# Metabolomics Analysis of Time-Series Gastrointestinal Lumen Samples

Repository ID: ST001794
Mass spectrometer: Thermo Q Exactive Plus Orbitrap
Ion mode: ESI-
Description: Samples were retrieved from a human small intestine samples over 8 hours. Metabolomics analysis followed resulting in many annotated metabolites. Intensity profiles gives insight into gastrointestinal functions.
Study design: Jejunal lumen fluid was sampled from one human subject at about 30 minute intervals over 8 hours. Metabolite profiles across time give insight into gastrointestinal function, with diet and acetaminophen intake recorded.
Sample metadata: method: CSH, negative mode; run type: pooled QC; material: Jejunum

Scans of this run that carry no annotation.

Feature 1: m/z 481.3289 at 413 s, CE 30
188.8281 (64), 294.3636 (79), 391.2316 (100)

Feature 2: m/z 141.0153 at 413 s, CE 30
77.0338 (82), 104.2701 (100), 111.1755 (84), 113.4120 (88), 124.8446 (87)

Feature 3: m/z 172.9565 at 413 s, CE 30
76.9684 (2), 154.9458 (100), 172.9565 (20)

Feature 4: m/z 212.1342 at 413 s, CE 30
92.0489 (26), 134.0267 (5), 136.0420 (23), 140.9998 (34), 146.0959 (47), 148.1116 (100), 156.0111 (22)

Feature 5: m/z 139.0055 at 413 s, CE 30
87.0343 (4), 96.9585 (100), 119.6266 (4), 139.0053 (31)

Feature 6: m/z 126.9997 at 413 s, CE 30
94.0642 (100), 102.0307 (100)

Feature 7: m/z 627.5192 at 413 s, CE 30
83.0556 (74), 134.8940 (91), 302.8198 (100), 342.9740 (94), 344.7195 (97)

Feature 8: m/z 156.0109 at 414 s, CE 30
78.9718 (1), 79.9797 (4), 92.0490 (43), 105.1132 (1), 156.0110 (100)

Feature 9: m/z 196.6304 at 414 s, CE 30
90.2376 (63), 154.9456 (90), 176.9284 (100)

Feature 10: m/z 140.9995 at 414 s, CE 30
83.1664 (100), 118.2213 (84), 127.5899 (93)

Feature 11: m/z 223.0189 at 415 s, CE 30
99.0045 (3), 116.9717 (4), 141.0153 (100)

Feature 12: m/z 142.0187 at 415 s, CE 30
80.6979 (92), 116.9359 (100)

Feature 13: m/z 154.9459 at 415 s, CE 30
72.9914 (6), 85.1059 (1), 154.9458 (100)

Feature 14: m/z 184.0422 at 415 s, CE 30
76.9685 (7), 94.9786 (3), 106.0545 (2), 121.0567 (2), 130.1577 (2), 166.0315 (9), 184.0422 (100)

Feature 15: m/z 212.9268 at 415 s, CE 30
92.0490 (13), 93.0522 (17), 136.0420 (13), 137.0456 (9), 140.9998 (15), 142.0036 (17), 147.0995 (47), 148.1120 (10), 149.1152 (100), 156.0109 (8), 157.0148 (13)

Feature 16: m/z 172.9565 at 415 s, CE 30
76.9685 (2), 154.9458 (100), 172.9564 (19)

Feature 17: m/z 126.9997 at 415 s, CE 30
75.9465 (96), 78.0292 (98), 89.3415 (100), 119.3429 (93)

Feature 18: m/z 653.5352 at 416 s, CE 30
100.0027 (64), 304.1907 (71), 304.2248 (100), 457.6966 (76), 651.8738 (77)

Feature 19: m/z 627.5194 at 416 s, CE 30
94.5771 (82), 171.8625 (89), 288.6289 (100), 310.9055 (95)

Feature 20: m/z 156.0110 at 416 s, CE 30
78.9717 (4), 79.9796 (2), 92.0490 (45), 156.0110 (100)

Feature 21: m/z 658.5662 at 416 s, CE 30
89.0779 (54), 111.8901 (68), 180.1253 (58), 201.2057 (100), 473.9722 (69), 488.5696 (67)

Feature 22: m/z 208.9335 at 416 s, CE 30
126.9997 (100), 180.8354 (12)

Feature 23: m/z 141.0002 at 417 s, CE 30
80.4845 (70), 85.8584 (100), 88.8043 (79), 105.2198 (71), 111.3797 (73), 111.9464 (87), 123.3600 (76)

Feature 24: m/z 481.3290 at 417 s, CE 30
105.1265 (66), 203.0528 (79), 208.0293 (68), 243.2964 (66), 391.2325 (100)

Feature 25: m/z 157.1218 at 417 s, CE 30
73.8791 (2), 75.0072 (9), 93.0521 (5), 98.9376 (20), 109.9614 (2), 113.9247 (78), 157.1220 (100)

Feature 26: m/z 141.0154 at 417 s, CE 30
75.2493 (90), 81.4939 (91), 99.7989 (100)

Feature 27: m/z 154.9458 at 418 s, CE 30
72.9914 (6), 91.0081 (1), 149.8673 (1), 150.1671 (1), 154.9459 (100)

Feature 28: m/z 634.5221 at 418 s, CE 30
100.6211 (77), 109.7141 (74), 135.4225 (74), 156.7260 (83), 203.0382 (93), 232.6114 (81), 438.3710 (95), 630.4046 (100)

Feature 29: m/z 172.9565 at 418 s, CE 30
154.9458 (100), 172.9565 (19)

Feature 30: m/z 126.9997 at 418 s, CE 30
78.5343 (88), 95.0905 (100)

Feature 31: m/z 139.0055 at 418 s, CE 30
89.0024 (3), 96.9585 (100), 139.0056 (31)

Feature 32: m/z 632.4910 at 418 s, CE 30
86.5261 (86), 167.0140 (100)

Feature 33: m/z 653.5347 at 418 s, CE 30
95.2747 (45), 115.5872 (54), 185.9772 (55), 304.2145 (100), 348.6838 (64)

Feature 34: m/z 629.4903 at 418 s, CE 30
132.9556 (74), 151.7846 (89), 304.2281 (100), 447.3293 (91)

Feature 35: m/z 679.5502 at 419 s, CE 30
108.0559 (92), 109.8673 (98), 136.1268 (100), 211.0290 (93), 463.0737 (100)

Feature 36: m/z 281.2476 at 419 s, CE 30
259.2859 (1), 281.2477 (100)

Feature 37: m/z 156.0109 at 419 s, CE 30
78.9718 (2), 79.9795 (6), 86.8647 (1), 92.0490 (49), 156.0110 (100)

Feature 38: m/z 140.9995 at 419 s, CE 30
80.5548 (88), 94.7371 (89), 103.7410 (89), 114.9747 (83), 134.5159 (100)

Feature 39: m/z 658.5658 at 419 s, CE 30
135.9382 (60), 178.0106 (58), 257.9775 (60), 304.1959 (91), 304.2291 (100), 351.3499 (69), 421.1477 (73), 480.3031 (70), 607.4444 (66), 644.0587 (74)

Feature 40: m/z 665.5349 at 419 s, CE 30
310.3104 (82), 325.0364 (100), 457.2328 (85), 615.4612 (99)

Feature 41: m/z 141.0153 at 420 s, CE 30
111.8216 (100), 116.0049 (91), 120.0633 (91), 129.0172 (98)

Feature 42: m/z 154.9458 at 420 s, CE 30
72.9915 (5), 91.0960 (1), 115.0740 (1), 154.9458 (100)

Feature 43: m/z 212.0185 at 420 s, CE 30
92.0489 (30), 136.0422 (20), 140.9999 (32), 146.0959 (43), 148.1116 (100), 156.0109 (24)

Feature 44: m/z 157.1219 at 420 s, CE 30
75.0070 (2), 81.8666 (2), 89.0229 (2), 93.0524 (8), 96.9750 (4), 98.9375 (16), 113.0962 (3), 113.9246 (63), 139.0750 (2), 157.1219 (100)

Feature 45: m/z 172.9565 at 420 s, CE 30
154.9458 (100), 172.9565 (21)

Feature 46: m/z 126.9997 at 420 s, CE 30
125.6501 (21), 126.9037 (100)

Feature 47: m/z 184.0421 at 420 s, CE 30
76.9685 (5), 86.0381 (1), 94.9787 (2), 166.0311 (10), 184.0422 (100)

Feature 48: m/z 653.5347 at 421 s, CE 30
70.1992 (64), 90.2791 (62), 188.3273 (85), 201.2023 (100), 304.2045 (65), 423.5367 (65), 647.5350 (67)

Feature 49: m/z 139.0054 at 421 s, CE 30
77.6263 (4), 96.9585 (100), 124.7399 (4), 139.0053 (29)

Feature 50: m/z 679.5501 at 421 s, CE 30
88.6438 (50), 106.7002 (57), 177.1007 (49), 199.4282 (100), 214.5369 (64), 296.4965 (49)

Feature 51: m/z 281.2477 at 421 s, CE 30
201.2020 (1), 281.2475 (100)

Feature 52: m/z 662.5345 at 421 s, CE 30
78.7973 (72), 90.6449 (68), 200.6206 (81), 203.0413 (100), 273.6331 (76)

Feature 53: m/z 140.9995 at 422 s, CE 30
75.6635 (79), 96.0211 (82), 133.1226 (100)

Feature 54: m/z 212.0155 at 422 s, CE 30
92.0490 (28), 134.0265 (5), 136.0422 (27), 140.9999 (30), 146.0959 (47), 148.1116 (100), 156.0109 (21), 212.0125 (6)

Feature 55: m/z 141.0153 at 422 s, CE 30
76.4851 (88), 95.4484 (100), 103.4002 (96), 112.8709 (89), 116.7945 (92), 138.9321 (95)

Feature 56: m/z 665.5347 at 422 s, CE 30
94.1083 (45), 244.0439 (49), 304.2020 (100), 518.8423 (54)

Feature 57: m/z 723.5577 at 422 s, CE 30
117.0349 (4), 274.7350 (3), 281.2477 (100), 282.2528 (3), 515.4697 (3)

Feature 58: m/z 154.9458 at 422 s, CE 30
72.9914 (2), 89.9594 (1), 154.9458 (100)

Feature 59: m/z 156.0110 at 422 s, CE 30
78.9718 (2), 79.9795 (2), 92.0490 (46), 154.0043 (1), 156.0109 (100)

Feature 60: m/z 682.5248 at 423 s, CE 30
158.1563 (69), 200.1546 (69), 256.3160 (79), 304.2210 (100), 542.9617 (81)

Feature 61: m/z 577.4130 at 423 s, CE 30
77.9516 (90), 98.9508 (99), 175.5784 (95), 352.5199 (100)

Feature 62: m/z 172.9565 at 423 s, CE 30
76.9684 (2), 154.9458 (100), 172.9564 (20)

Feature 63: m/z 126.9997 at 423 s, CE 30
72.5738 (85), 103.0345 (100)

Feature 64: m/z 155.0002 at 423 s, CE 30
72.9913 (100), 112.8745 (23)

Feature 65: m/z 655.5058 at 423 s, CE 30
109.9487 (49), 304.2162 (100), 311.2383 (52), 415.2487 (54), 463.2751 (69)

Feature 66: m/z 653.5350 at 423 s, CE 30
282.6998 (21), 308.3598 (19), 593.5697 (100), 600.8900 (19)

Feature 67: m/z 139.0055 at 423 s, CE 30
76.4292 (2), 86.5359 (2), 96.9585 (100), 98.4748 (2), 109.0543 (2), 130.3908 (2), 139.0055 (27)

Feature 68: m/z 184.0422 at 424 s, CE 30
76.9685 (6), 94.9791 (4), 166.0315 (9), 182.0262 (2), 184.0421 (100)

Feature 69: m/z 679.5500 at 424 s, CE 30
72.1331 (38), 83.9214 (43), 199.4139 (100), 199.4353 (89), 200.4477 (42), 200.8277 (39), 227.3665 (50), 329.9999 (43)

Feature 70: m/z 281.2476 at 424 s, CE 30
281.2476 (100)

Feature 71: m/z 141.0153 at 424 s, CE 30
79.0527 (78), 99.5929 (100)

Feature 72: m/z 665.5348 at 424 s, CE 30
71.7884 (82), 158.4264 (100), 190.6726 (85), 201.2046 (96), 352.5814 (84), 393.0372 (89)

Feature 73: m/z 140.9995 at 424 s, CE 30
71.8770 (91), 73.0738 (75), 79.9863 (72), 80.0366 (68), 88.0916 (85), 89.0831 (79), 90.0650 (86), 90.9753 (98), 95.1260 (78), 109.8505 (100), 112.8633 (100)

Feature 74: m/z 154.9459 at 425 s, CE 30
72.9913 (5), 92.0490 (1), 139.6129 (1), 154.9458 (100)

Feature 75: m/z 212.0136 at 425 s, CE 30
92.0489 (31), 134.0264 (7), 136.0422 (21), 141.0000 (32), 146.0959 (50), 148.1116 (100), 156.0112 (21), 212.0174 (5)

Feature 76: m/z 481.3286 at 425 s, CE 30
143.9282 (22), 144.9409 (24), 154.0641 (20), 391.2325 (100)

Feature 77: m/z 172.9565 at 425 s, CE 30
154.9458 (100), 172.9565 (19)

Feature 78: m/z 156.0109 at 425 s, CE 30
78.9719 (4), 79.9795 (4), 92.0490 (44), 156.0110 (100)

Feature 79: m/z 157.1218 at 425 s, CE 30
73.9883 (2), 75.0070 (4), 89.0229 (2), 93.0520 (4), 98.9375 (13), 113.0957 (3), 113.9245 (65), 157.1219 (100)

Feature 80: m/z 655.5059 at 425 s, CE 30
92.8759 (63), 154.0336 (57), 202.2228 (100), 555.7454 (64), 590.3726 (69)

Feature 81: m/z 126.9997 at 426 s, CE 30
72.0771 (89), 73.8921 (81), 74.0263 (80), 74.8934 (89), 82.0273 (90), 83.9420 (81), 99.0353 (82), 105.9415 (94), 107.1275 (81), 112.9549 (100), 115.0564 (87), 117.9227 (79), 123.0114 (93), 123.0454 (100)

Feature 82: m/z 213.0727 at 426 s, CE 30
92.0489 (13), 93.0522 (20), 136.0421 (12), 137.0454 (8), 141.0000 (17), 142.0032 (19), 147.0994 (46), 148.1118 (8), 149.1151 (100), 156.0112 (8), 157.0146 (14)

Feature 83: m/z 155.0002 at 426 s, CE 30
71.1153 (25), 72.9914 (100), 141.6822 (22), 155.0012 (34)

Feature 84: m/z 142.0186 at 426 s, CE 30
79.6818 (100), 79.9530 (95), 107.7982 (99)

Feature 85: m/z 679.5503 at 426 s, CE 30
127.8902 (84), 136.2915 (90), 137.2149 (94), 172.3913 (100), 212.5546 (90), 228.5306 (94), 231.3279 (93), 625.8399 (95)

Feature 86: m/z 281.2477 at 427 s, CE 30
81.0791 (1), 281.2477 (100)

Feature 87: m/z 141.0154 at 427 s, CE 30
71.5407 (81), 97.1349 (100)

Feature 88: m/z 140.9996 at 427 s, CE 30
80.7720 (78), 98.9539 (100), 107.2366 (83), 129.2790 (84)

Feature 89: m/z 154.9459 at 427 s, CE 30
72.9915 (4), 75.0078 (1), 84.9510 (1), 145.0836 (1), 154.9459 (100)

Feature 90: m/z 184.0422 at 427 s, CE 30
76.9685 (3), 85.0835 (2), 94.9789 (2), 102.0884 (1), 166.0313 (9), 182.0260 (2), 184.0421 (100)

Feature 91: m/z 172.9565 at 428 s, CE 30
76.9684 (2), 154.9458 (100), 172.9565 (20)
